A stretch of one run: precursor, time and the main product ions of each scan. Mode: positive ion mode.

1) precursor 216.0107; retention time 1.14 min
(146.0069,100.0), (137.0020,73.0), (176.0076,33.7), (106.9988,23.3), (116.0045,21.1), (147.0048,19.6), (177.0090,18.1), (97.9935,12.0), (137.0382,12.0), (157.0163,8.4), (137.9983,8.0), (148.0019,7.6), (135.0805,6.5), (175.0380,6.4), (139.0005,6.2), (90.9772,6.0), (116.9662,6.0), (125.0103,6.0), (126.0112,6.0), (120.9920,5.6), (92.9847,5.5), (158.0127,5.5).

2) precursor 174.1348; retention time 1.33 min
(146.0067,100.0), (106.9987,82.5), (116.0043,73.6), (137.0008,53.4), (97.9945,46.2), (125.0099,27.5), (107.9910,9.2), (144.0850,8.9), (108.9943,8.2), (117.0017,8.2), (158.1177,7.4), (146.1054,7.1), (130.0749,7.0), (132.0064,7.0), (118.0014,6.7), (138.0030,6.7), (120.0331,6.4), (157.0936,6.4), (156.1026,6.3), (147.0027,5.7), (118.9435,5.4).

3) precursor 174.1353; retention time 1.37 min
(116.0044,100.0), (137.0007,74.5), (146.0054,61.6), (106.9997,56.2), (97.9942,36.6), (125.0089,30.7), (117.0018,13.1), (134.9758,10.4), (108.0037,8.5), (154.0289,7.0), (137.9961,6.5), (147.0045,6.5), (131.0526,6.4), (126.0112,6.3), (113.0784,5.9), (160.9703,5.8), (130.0387,5.6), (84.9579,5.5), (157.9585,5.4), (141.0395,4.9), (138.9889,4.7).

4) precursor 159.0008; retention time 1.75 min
(97.9936,100.0), (106.9987,80.2), (116.0050,72.6), (146.0065,45.1), (117.0037,26.0), (136.9993,23.8), (107.9987,19.8), (125.0118,17.8), (147.0046,15.1), (141.9577,9.0), (145.9852,7.7), (98.9937,6.5), (137.9978,6.5), (150.0081,6.4), (90.9886,6.3), (131.9857,6.3), (129.0060,6.1), (110.9975,5.9), (144.8598,5.9), (97.9672,5.7), (114.9564,5.7), (123.0249,5.7).

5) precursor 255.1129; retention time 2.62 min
(211.0562,100.0), (178.9470,75.4), (134.9556,61.0), (196.9597,52.2), (162.0283,49.2), (171.0674,40.7), (253.1053,40.4), (153.0208,35.4), (165.1664,22.6), (123.1199,21.6), (184.0108,20.5), (163.0215,19.9), (165.0295,19.9), (165.0621,19.9), (197.1137,19.5), (147.1149,19.2), (240.1865,18.5), (111.0837,18.2), (207.1811,18.2), (207.2064,17.8), (143.0741,17.5), (178.0545,17.5).

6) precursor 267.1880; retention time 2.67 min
(265.1403,100.0), (186.9482,91.3), (212.0952,86.3), (207.0460,83.8), (228.0795,80.0), (234.0649,78.7), (117.0007,75.0), (251.2041,73.8), (192.0233,72.5), (190.0268,71.2), (211.1112,71.2), (193.1261,70.0), (153.0225,68.7), (191.0621,68.7), (156.0728,67.5), (204.9634,67.5), (119.0498,66.3), (148.9960,63.8), (172.0316,62.5), (191.9268,62.5), (231.0670,62.5), (130.1566,61.2).

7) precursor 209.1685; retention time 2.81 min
(191.1044,100.0), (163.0772,65.1), (203.0060,48.4), (133.1027,46.8), (109.1002,44.4), (149.0646,42.1), (190.0952,38.9), (186.0731,38.1), (138.0122,37.3), (155.0750,37.3), (155.0923,37.3), (158.0550,37.3), (162.0852,37.3), (192.1527,37.3), (93.0767,36.5), (117.0716,36.5), (161.0963,35.7), (109.0628,34.9), (163.1102,34.9), (151.0738,34.1), (150.0226,33.3), (207.0978,33.3).

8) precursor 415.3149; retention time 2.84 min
(219.0986,100.0), (220.1012,22.5), (237.1082,20.0), (413.1488,17.5), (223.0966,14.0), (163.1094,13.7), (185.1136,12.4), (413.2037,11.5), (253.1041,11.2), (137.0963,9.4), (134.9856,8.5), (239.0683,8.5), (185.1406,8.2), (337.0574,8.2), (257.1074,8.1), (177.0206,8.0), (339.1441,8.0), (220.1326,7.7), (124.1109,7.4), (255.1172,7.4), (201.0913,7.2), (239.1422,7.2).

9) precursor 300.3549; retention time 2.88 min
(220.1021,100.0), (281.1777,68.1), (219.0980,63.4), (140.1409,60.0), (225.1064,54.9), (221.1046,54.5), (243.1156,42.6), (223.0915,42.1), (283.1806,40.4), (162.9732,37.9), (222.1181,36.6), (223.1316,35.8), (167.0729,34.5), (261.1110,27.7), (209.1484,27.2), (268.1377,27.2), (269.1039,27.2), (224.0628,26.0), (291.7669,26.0), (257.2459,23.8), (203.1143,23.4), (224.9860,23.4).

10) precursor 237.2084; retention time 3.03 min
(181.0851,100.0), (235.1290,54.1), (219.1405,43.8), (159.1138,40.7), (131.0866,39.2), (143.0835,33.5), (209.0317,32.0), (209.9503,32.0), (211.0518,29.9), (99.0493,29.4), (196.9342,29.4), (146.0692,28.4), (121.0641,27.8), (137.0623,27.8), (150.0249,27.8), (105.0709,27.3), (161.0968,27.3), (207.0686,26.8), (103.0554,26.3), (148.0360,25.8), (168.0876,25.8), (201.1283,25.8).

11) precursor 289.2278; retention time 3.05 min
(210.1087,100.0), (209.1532,59.0), (271.1451,58.5), (199.0902,55.9), (231.0789,55.9), (200.0982,51.8), (137.0590,48.2), (229.1015,47.7), (162.1013,46.7), (287.1323,46.7), (244.1332,46.2), (134.0601,44.1), (209.1193,44.1), (231.1118,44.1), (216.1376,42.1), (203.1051,41.0), (135.0793,40.0), (227.0786,39.5), (105.0718,36.9), (136.0756,34.9), (246.0996,34.4), (233.1207,33.9).

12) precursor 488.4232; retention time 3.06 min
(249.1060,100.0), (251.1220,42.7), (399.2137,25.1), (413.2555,24.6), (470.2737,21.5), (280.1414,20.9), (208.1093,18.6), (265.0871,18.4), (364.6995,18.1), (431.2708,18.1), (424.6849,17.8), (172.1281,16.9), (250.1114,16.9), (376.2032,16.1), (135.0573,15.8), (392.1999,15.5), (244.2366,15.3), (299.0633,15.3), (433.0245,15.3), (353.1463,15.0), (354.1566,14.7), (369.1320,14.7).

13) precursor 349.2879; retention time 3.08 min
(249.1053,100.0), (161.0595,84.5), (217.1232,70.6), (213.0206,61.2), (303.1444,55.1), (319.1819,54.3), (178.0971,51.9), (291.1237,51.2), (287.1611,50.4), (147.0835,47.3), (213.0990,47.3), (166.1073,45.7), (232.1025,45.7), (262.1762,45.7), (331.1798,45.7), (223.1287,44.2), (165.1291,43.4), (119.0845,42.6), (149.0567,41.9), (251.1203,41.9), (308.0453,41.9), (183.0708,41.1).

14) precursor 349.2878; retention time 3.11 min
(347.1792,100.0), (251.1245,71.0), (271.1272,37.3), (331.1517,34.2), (285.0989,33.8), (347.1466,33.8), (179.0648,28.5), (261.1625,27.6), (159.0825,25.9), (273.1181,25.9), (278.2234,25.9), (317.2486,25.9), (246.0468,25.4), (152.0547,25.0), (121.0993,24.1), (231.8723,24.1), (260.1249,24.1), (286.1312,24.1), (175.0828,23.7), (105.0708,23.3), (314.1905,22.8), (327.8074,22.8).

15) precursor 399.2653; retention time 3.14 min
(397.2004,100.0), (327.1553,66.3), (299.1014,47.3), (232.1390,46.2), (267.0870,41.8), (365.1964,41.3), (293.2018,38.6), (295.1111,38.6), (397.2509,38.0), (307.1438,36.4), (270.1354,33.7), (355.1086,33.2), (360.0912,33.2), (358.1698,31.5), (207.0660,31.0), (125.0948,30.4), (365.9091,30.4), (215.1195,29.9), (307.2043,29.9), (223.1414,29.3), (225.1513,29.3), (105.0343,28.8).

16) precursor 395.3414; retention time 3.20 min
(393.2228,100.0), (277.0929,41.2), (393.1382,39.7), (333.1679,39.2), (161.0939,37.1), (226.0437,30.4), (125.0637,29.9), (173.9656,29.4), (170.0747,28.9), (281.0949,28.9), (393.1832,28.9), (147.0811,28.4), (111.0521,27.8), (194.1383,27.8), (203.1763,27.3), (302.1753,26.8), (156.0852,26.3), (209.0834,26.3), (214.1777,26.3), (285.0686,25.8), (322.1331,25.8), (358.1634,25.8).

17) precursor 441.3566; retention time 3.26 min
(251.1253,100.0), (312.1562,67.3), (439.2607,66.7), (313.1532,57.2), (139.0381,52.4), (263.1603,49.7), (133.1059,46.9), (439.2115,46.2), (269.0865,42.9), (439.1724,42.2), (188.0761,39.5), (249.1291,39.5), (362.1469,38.8), (145.0419,38.1), (395.2127,38.1), (244.1216,37.4), (381.2099,37.4), (224.0974,36.7), (303.1201,36.7), (349.1681,36.7), (252.1502,35.4), (281.1315,34.7).

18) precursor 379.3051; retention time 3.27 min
(377.2253,100.0), (377.1889,81.8), (377.1557,75.9), (164.0723,44.4), (277.1407,36.7), (305.1326,36.7), (218.0770,32.2), (302.1843,30.0), (189.0871,29.6), (217.1231,29.3), (359.2098,27.0), (303.1590,26.7), (314.1812,24.8), (349.1569,24.4), (301.0694,23.7), (149.9982,22.6), (145.0347,21.8), (151.0713,21.8), (179.0766,21.8), (226.9869,21.8), (239.0929,21.5), (306.8396,21.5).

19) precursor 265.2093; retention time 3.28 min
(263.1252,100.0), (263.1587,86.0), (247.1357,40.8), (203.0372,33.5), (153.0918,31.3), (162.0447,31.3), (228.0583,31.3), (263.0583,31.3), (246.1455,30.7), (164.0799,29.6), (155.0948,29.1), (257.1106,29.1), (107.0858,28.5), (143.0979,27.9), (258.1006,27.9), (131.0821,27.4), (197.0544,27.4), (219.1090,27.4), (236.1033,27.4), (162.9819,26.8), (119.0864,26.3), (213.1163,26.3).

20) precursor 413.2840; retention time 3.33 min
(411.2339,100.0), (295.1132,89.8), (309.1319,74.0), (395.2324,42.9), (299.1082,37.3), (333.1316,36.7), (213.0722,33.2), (263.1144,30.6), (156.0876,29.6), (279.1266,29.1), (289.1071,29.1), (148.0613,28.6), (235.1405,28.1), (345.1641,28.1), (212.0139,27.6), (264.1030,27.6), (225.1261,26.5), (307.1939,26.5), (350.2407,26.0), (217.0849,25.5), (249.1461,25.5), (259.0764,25.5).

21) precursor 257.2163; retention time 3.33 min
(180.1353,100.0), (181.1237,46.1), (182.1251,10.8), (239.1021,9.4), (101.0041,9.2), (102.9994,8.8), (136.9880,7.1), (198.1467,7.0), (145.1049,6.6), (234.1530,6.6), (228.1274,6.4), (212.0951,6.3), (105.0721,6.0), (143.0479,5.9), (179.9637,5.9), (186.0107,5.9), (95.0838,5.8), (163.1091,5.8), (135.1115,5.7), (149.0601,5.7), (183.0565,5.7), (198.1058,5.7).

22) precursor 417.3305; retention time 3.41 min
(415.2080,100.0), (289.1403,76.0), (163.1102,57.0), (263.0967,51.4), (137.0944,50.7), (377.1918,50.0), (136.0488,47.2), (342.2082,43.0), (403.0193,41.5), (178.1207,40.1), (127.1460,39.4), (335.1425,38.7), (414.3379,38.7), (155.0700,38.0), (261.0786,38.0), (294.1836,38.0), (191.1033,37.3), (321.1300,37.3), (364.3994,37.3), (301.1374,36.6), (395.1848,36.6), (201.0913,35.9).

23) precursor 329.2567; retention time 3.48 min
(195.0992,100.0), (327.1972,57.8), (143.0859,52.1), (200.1556,30.1), (253.1391,30.1), (120.9810,29.6), (157.1009,27.2), (188.1551,25.4), (186.0703,24.4), (327.1534,24.4), (109.0643,23.9), (238.0817,23.9), (144.0994,23.5), (180.0110,23.5), (181.1180,23.5), (189.0924,23.5), (292.3130,23.0), (140.1122,21.6), (188.8217,21.6), (249.1115,21.6), (279.1200,21.6), (232.0660,21.1).

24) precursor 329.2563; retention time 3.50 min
(253.1399,100.0), (327.1931,77.2), (247.1265,36.1), (327.1527,34.7), (251.1290,32.1), (313.1844,31.8), (149.0957,31.4), (195.1044,30.0), (292.1944,28.1), (163.1130,26.3), (185.1165,26.3), (174.0681,25.3), (125.0574,23.5), (169.1627,23.5), (309.1081,22.7), (142.0859,22.4), (291.1995,22.4), (229.1175,22.0), (283.1036,21.7), (309.9587,21.7), (111.1360,21.3), (221.1209,20.9).

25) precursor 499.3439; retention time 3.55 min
(309.1328,100.0), (247.0842,71.2), (497.2535,68.6), (299.1071,58.5), (395.1592,56.8), (421.1886,55.9), (496.2034,55.1), (203.0459,53.4), (420.2034,51.7), (151.1116,50.8), (192.0785,50.8), (390.6812,50.8), (396.7295,50.8), (226.9511,50.0), (414.0915,50.0), (413.6664,49.2), (354.6664,48.3), (470.1280,48.3), (483.2820,48.3), (312.1730,47.4), (441.1574,47.4), (287.0901,45.8).

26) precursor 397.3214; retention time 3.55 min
(317.1707,100.0), (395.2350,92.2), (395.2012,54.3), (242.1054,49.1), (247.0685,47.4), (358.1432,45.7), (288.0563,44.0), (359.1207,44.0), (105.0710,43.1), (313.1581,43.1), (395.1568,43.1), (189.1222,42.2), (259.0863,42.2), (277.0813,42.2), (277.1625,42.2), (357.0837,42.2), (149.0544,40.5), (201.0577,40.5), (368.1927,40.5), (297.1056,39.7), (133.1014,38.8), (193.1250,38.8).

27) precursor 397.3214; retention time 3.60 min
(395.2342,100.0), (394.2286,49.8), (229.1210,29.8), (315.0269,26.0), (161.0964,23.8), (221.0490,23.8), (343.1986,23.8), (228.1516,23.4), (332.3222,22.6), (224.0945,21.7), (305.1328,21.7), (319.1904,21.7), (320.2325,21.7), (329.2282,21.7), (194.1106,21.3), (249.0804,21.3), (318.2030,21.3), (333.1679,21.3), (335.1501,21.3), (358.1823,21.3), (185.1326,20.8), (203.0657,20.8).

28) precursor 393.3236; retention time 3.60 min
(391.2043,100.0), (217.1261,92.3), (286.1413,76.7), (377.2347,70.2), (325.1757,67.5), (180.9816,66.3), (110.1043,65.0), (344.1634,65.0), (247.0340,63.6), (355.1386,63.6), (240.1988,62.4), (125.0147,59.7), (149.0220,59.7), (196.1200,59.7), (211.0649,59.7), (352.8432,59.7), (200.9504,58.5), (367.1548,58.5), (379.1694,58.5), (390.1936,58.5), (203.0459,57.2), (341.1983,57.2).

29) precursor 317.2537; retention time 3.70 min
(162.9754,100.0), (240.9877,91.0), (315.2269,46.0), (180.9830,39.1), (315.1888,34.8), (137.0961,14.3), (274.1170,11.1), (198.9923,10.7), (248.0235,10.3), (259.1303,10.3), (227.1011,10.1), (235.1742,9.8), (289.1110,9.8), (157.0987,9.6), (225.0834,9.6), (239.2069,9.4), (271.1340,9.4), (275.1887,9.4), (281.2439,9.4), (147.1176,9.2), (199.1102,9.2), (211.0998,9.2).

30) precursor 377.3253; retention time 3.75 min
(375.2142,100.0), (333.2012,26.2), (157.0994,22.4), (283.1320,20.8), (111.1131,20.1), (301.1765,20.1), (156.0929,19.7), (337.1773,19.4), (206.9290,19.0), (228.0138,18.7), (281.1622,18.4), (342.1552,18.4), (335.1692,18.0), (149.0618,17.7), (285.1833,17.7), (344.1270,17.7), (149.0983,17.3), (171.1171,17.3), (329.0844,17.3), (199.1132,17.0), (357.9946,17.0), (139.0430,16.7).

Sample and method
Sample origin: Cyanobacteria
MS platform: maXis
Preparation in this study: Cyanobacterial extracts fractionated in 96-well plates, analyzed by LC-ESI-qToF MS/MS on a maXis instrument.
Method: LC-ESI-qToF MS/MS, maXis
Project: Cyanobacteria
